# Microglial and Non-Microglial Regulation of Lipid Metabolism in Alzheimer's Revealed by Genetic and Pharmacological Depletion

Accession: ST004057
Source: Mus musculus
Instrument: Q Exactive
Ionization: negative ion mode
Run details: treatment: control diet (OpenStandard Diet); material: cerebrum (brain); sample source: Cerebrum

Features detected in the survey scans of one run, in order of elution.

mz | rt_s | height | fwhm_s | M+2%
771.528 | 138 | 3.0e4 | 35 | -
595.271 | 138 | 2.1e4 | 28 | -
865.561 | 138 | 2.0e4 | 19 | -
863.608 | 138 | 1.8e4 | 14 | -
821.562 | 138 | 1.6e4 | 21 | -
734.488 | 138 | 1.6e4 | 24 | -
846.636 | 138 | 1.5e4 | 28 | -
887.607 | 138 | 1.5e4 | 12 | -
602.410 | 138 | 1.4e4 | 29 | -
804.935 | 138 | 1.2e4 | 26 | -
579.258 | 138 | 1.1e4 | 5 | -
799.484 | 138 | 1.0e4 | 4 | -
780.528 | 139 | 1.7e4 | 25 | -
886.920 | 139 | 1.5e4 | 20 | -
674.941 | 139 | 1.4e4 | 7 | -
574.378 | 139 | 1.4e4 | 30 | -
772.483 | 139 | 1.1e4 | 8 | -
974.914 | 139 | 2.1e4 | 29 | -
628.909 | 140 | 1.5e4 | 17 | -
954.839 | 140 | 1.2e4 | 3 | -
860.635 | 141 | 4.5e4 | 53 | -
577.261 | 141 | 4.2e4 | 35 | -
986.933 | 141 | 1.6e4 | 9 | -
694.356 | 141 | 1.6e4 | 19 | -
844.532 | 141 | 1.2e4 | 3 | -
551.245 | 141 | 1.2e4 | 2 | -
835.623 | 141 | 3.7e4 | 36 | -
634.958 | 141 | 2.2e4 | 43 | -
774.934 | 141 | 1.9e4 | 19 | -
705.432 | 141 | 1.5e4 | 27 | -
849.638 | 141 | 1.5e4 | 26 | -
607.359 | 141 | 1.4e4 | 33 | -
686.855 | 141 | 1.3e4 | 4 | -
823.530 | 141 | 1.3e4 | 7 | -
770.933 | 141 | 1.2e4 | 46 | -
800.498 | 141 | 1.1e4 | 6 | -
554.951 | 142 | 2.6e4 | 71 | -
791.936 | 142 | 2.6e4 | 8 | -
943.424 | 142 | 1.8e4 | 14 | -
773.552 | 142 | 1.5e4 | 26 | -
685.500 | 142 | 1.3e4 | 20 | -
601.950 | 142 | 1.3e4 | 4 | -
838.536 | 142 | 1.2e4 | 8 | -
610.953 | 142 | 1.2e4 | 3 | -
857.928 | 142 | 1.2e4 | 4 | -
941.917 | 142 | 4.1e4 | 22 | -
641.946 | 142 | 3.3e4 | 26 | -
598.430 | 142 | 2.3e4 | 46 | -
725.451 | 142 | 1.8e4 | 24 | -
738.958 | 142 | 1.7e4 | 28 | -
740.382 | 142 | 1.6e4 | 19 | -
650.940 | 142 | 1.5e4 | 20 | -
643.552 | 142 | 1.3e4 | 18 | -
907.924 | 142 | 1.1e4 | 4 | -
918.945 | 142 | 1.1e4 | 6 | -
781.531 | 142 | 9.5e3 | 7 | -
618.964 | 143 | 4.1e4 | 30 | -
738.503 | 143 | 3.2e4 | 24 | -
909.423 | 143 | 3.1e4 | 18 | -
639.297 | 143 | 2.7e4 | 28 | -
717.938 | 143 | 2.1e4 | 24 | -
593.284 | 143 | 1.8e4 | 15 | -
582.435 | 143 | 1.6e4 | 35 | -
666.341 | 143 | 1.5e4 | 24 | -
678.905 | 143 | 1.5e4 | 10 | -
575.372 | 143 | 1.5e4 | 22 | -
600.944 | 143 | 1.4e4 | 4 | -
909.587 | 143 | 1.4e4 | 5 | -
686.951 | 143 | 1.3e4 | 19 | -
694.953 | 143 | 1.2e4 | 3 | -
802.956 | 143 | 1.1e4 | 23 | -
993.924 | 143 | 1.1e4 | 8 | -
568.967 | 143 | 4.0e4 | 70 | -
959.419 | 143 | 2.7e4 | 27 | -
847.641 | 143 | 1.8e4 | 30 | -
789.524 | 143 | 1.6e4 | 32 | -
656.941 | 143 | 1.2e4 | 4 | -
652.966 | 144 | 1.1e4 | 51 | -
748.524 | 144 | 4.4e4 | 27 | -
992.415 | 144 | 1.6e4 | 29 | -
797.563 | 144 | 1.6e4 | 13 | -
793.505 | 144 | 1.4e4 | 12 | -
707.449 | 144 | 1.3e4 | 46 | -
754.938 | 145 | 3.0e4 | 81 | -
581.292 | 145 | 2.8e4 | 34 | -
621.287 | 145 | 2.7e4 | 57 | -
776.558 | 145 | 2.3e4 | 3 | -
825.575 | 145 | 1.3e4 | 12 | -
986.914 | 145 | 2.1e4 | 43 | -
625.318 | 145 | 2.0e4 | 29 | -
779.576 | 145 | 1.7e4 | 30 | -
750.933 | 145 | 1.2e4 | 8 | -
843.548 | 145 | 1.2e4 | 11 | -
862.651 | 146 | 3.8e4 | 33 | -
791.936 | 146 | 1.8e4 | 13 | -
669.345 | 146 | 1.5e4 | 13 | -
819.530 | 146 | 1.5e4 | 9 | -
634.335 | 146 | 1.4e4 | 23 | -
691.454 | 146 | 1.3e4 | 32 | -
797.530 | 146 | 1.1e4 | 6 | -
620.943 | 147 | 1.9e4 | 41 | -
886.920 | 147 | 1.7e4 | 9 | -
817.932 | 147 | 1.4e4 | 19 | -
644.957 | 147 | 1.3e4 | 12 | -
787.852 | 147 | 1.1e4 | 8 | -
954.839 | 147 | 1.1e4 | 8 | -
558.383 | 147 | 9.6e3 | 6 | -
996.971 | 148 | 2.0e4 | 21 | -
846.556 | 148 | 1.6e4 | 17 | -
659.447 | 148 | 1.5e4 | 25 | -
892.615 | 148 | 1.3e4 | 6 | -
765.307 | 148 | 1.2e4 | 21 | -
852.572 | 148 | 1.1e4 | 5 | -
701.529 | 148 | 9.8e3 | 4 | -
567.443 | 148 | 2.8e4 | 34 | -
684.955 | 148 | 2.2e4 | 48 | -
836.616 | 148 | 1.9e4 | 30 | -
800.497 | 148 | 1.3e4 | 3 | -
709.340 | 148 | 1.0e4 | 19 | -
729.560 | 149 | 1.6e4 | 6 | -
579.258 | 149 | 1.5e4 | 20 | -
832.604 | 149 | 1.1e4 | 5 | -
724.985 | 149 | 9.7e3 | 4 | -
663.423 | 149 | 9.5e3 | 12 | -
741.376 | 149 | 8.7e3 | 9 | -
553.184 | 149 | 7.9e3 | 4 | -
551.245 | 150 | 1.2e4 | 18 | -
600.944 | 150 | 1.1e4 | 5 | -
767.517 | 150 | 9.2e3 | 5 | -
656.941 | 150 | 9.1e3 | 7 | -
780.948 | 150 | 9.1e3 | 5 | -
665.313 | 150 | 1.8e4 | 35 | -
694.953 | 150 | 1.4e4 | 5 | -
650.940 | 150 | 1.0e4 | 3 | -
713.370 | 150 | 8.3e3 | 6 | -
726.499 | 151 | 1.2e4 | 13 | -
957.785 | 151 | 1.2e4 | 13 | -
613.090 | 151 | 1.0e4 | 9 | -
894.940 | 151 | 1.0e4 | 5 | -
778.899 | 152 | 1.1e4 | 7 | -
993.923 | 152 | 1.0e4 | 13 | -
871.947 | 152 | 1.3e4 | 11 | -
759.432 | 152 | 1.1e4 | 3 | -
586.957 | 152 | 1.1e4 | 13 | -
918.945 | 152 | 9.3e3 | 31 | -
622.955 | 152 | 8.9e3 | 4 | -
939.833 | 152 | 8.9e3 | 40 | -
800.929 | 153 | 1.1e4 | 15 | -
601.950 | 153 | 1.1e4 | 5 | -
793.505 | 153 | 1.0e4 | 27 | -
857.927 | 153 | 1.0e4 | 2 | -
717.524 | 153 | 8.2e3 | 5 | -
852.572 | 153 | 8.1e3 | 6 | -
686.854 | 153 | 7.3e3 | 3 | -
610.955 | 153 | 1.4e4 | 5 | -
583.428 | 153 | 1.1e4 | 21 | -
760.985 | 153 | 1.0e4 | 5 | -
719.146 | 153 | 1.0e4 | 5 | -
843.528 | 153 | 9.9e3 | 7 | -
662.431 | 153 | 9.8e3 | 6 | -
727.000 | 153 | 9.5e3 | 10 | -
893.534 | 153 | 9.0e3 | 9 | -
559.377 | 153 | 8.1e3 | 6 | -
907.924 | 154 | 1.2e4 | 9 | -
767.934 | 154 | 1.2e4 | 9 | -
838.536 | 154 | 1.1e4 | 5 | -
706.457 | 154 | 8.7e3 | 6 | -
658.937 | 154 | 7.6e3 | 8 | -
700.937 | 154 | 1.1e4 | 17 | -
806.930 | 155 | 6.4e3 | 4 | -
842.427 | 156 | 9.4e3 | 5 | -
818.485 | 156 | 8.7e3 | 4 | -
558.383 | 156 | 8.4e3 | 6 | -
724.985 | 156 | 8.0e3 | 3 | -
628.909 | 157 | 1.1e4 | 6 | -
837.620 | 157 | 6.9e3 | 5 | -
728.902 | 158 | 9.0e3 | 4 | -
650.940 | 158 | 1.2e4 | 10 | -
686.855 | 158 | 9.3e3 | 4 | -
566.951 | 158 | 9.1e3 | 5 | -
600.944 | 158 | 8.4e3 | 5 | -
553.184 | 158 | 7.5e3 | 5 | -
892.423 | 159 | 9.2e3 | 12 | -
553.274 | 159 | 8.3e3 | 7 | -
864.646 | 159 | 7.5e3 | 3 | -
774.934 | 159 | 1.6e4 | 17 | -
844.531 | 159 | 9.0e3 | 8 | -
622.357 | 159 | 7.3e3 | 5 | -
758.531 | 160 | 9.7e3 | 7 | -
767.517 | 160 | 7.1e3 | 6 | -
727.507 | 160 | 9.7e3 | 7 | -
860.432 | 160 | 8.7e3 | 6 | -
745.555 | 160 | 8.4e3 | 7 | -
662.431 | 160 | 8.4e3 | 6 | -
811.895 | 160 | 7.9e3 | 4 | -
551.953 | 160 | 7.2e3 | 4 | -
843.529 | 160 | 7.0e3 | 5 | -
810.436 | 161 | 1.2e4 | 7 | -
719.146 | 161 | 1.0e4 | 4 | -
843.548 | 161 | 7.5e3 | 4 | -
